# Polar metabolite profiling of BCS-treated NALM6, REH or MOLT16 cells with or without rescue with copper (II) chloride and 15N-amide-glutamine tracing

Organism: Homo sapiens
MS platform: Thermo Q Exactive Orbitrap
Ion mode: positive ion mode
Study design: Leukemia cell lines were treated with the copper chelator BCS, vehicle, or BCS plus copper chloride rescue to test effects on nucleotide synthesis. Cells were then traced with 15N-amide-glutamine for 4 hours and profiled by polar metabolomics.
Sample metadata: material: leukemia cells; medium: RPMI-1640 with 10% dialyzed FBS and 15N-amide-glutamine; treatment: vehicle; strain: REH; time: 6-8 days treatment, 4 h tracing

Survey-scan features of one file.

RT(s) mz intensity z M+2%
532 71.073 3.7e5 - -
532 159.077 3.6e5 - -
532 173.201 3.1e5 - -
532 296.064 3.1e5 - -
532 189.196 2.7e5 - -
532 113.107 2.5e5 - -
532 211.019 2.1e5 - -
532 302.242 1.9e5 - -
532 89.071 1.9e5 - -
532 249.118 1.9e5 - -
532 444.378 1.6e5 - -
532 117.102 1.4e5 - -
532 329.004 1.2e5 - -
532 95.060 1.2e5 - -
532 75.055 1.2e5 - -
532 251.185 1.2e5 - -
532 142.098 1.1e5 - -
533 296.096 6.4e5 - -
533 432.142 4.6e5 1 -
533 314.107 4.2e5 - -
533 103.087 2.4e5 - -
533 293.010 2.2e5 - -
533 515.213 1.6e5 - -
533 358.113 1.6e5 - -
533 403.096 1.4e5 - -
533 221.077 9.7e4 - -
535 319.062 4.4e5 - -
535 113.035 2.3e5 - -
535 307.113 2.1e5 - -
535 393.101 1.6e5 - -
535 363.069 1.6e5 - -
535 337.088 1.5e5 - -
535 384.092 1.3e5 - -
535 213.160 1.2e5 - -
535 180.096 9.4e4 - -
536 390.059 9.3e5 1 -
536 259.107 7.9e5 - -
536 380.081 7.7e5 1 -
536 275.075 6.1e5 - -
536 408.112 5.3e5 1 -
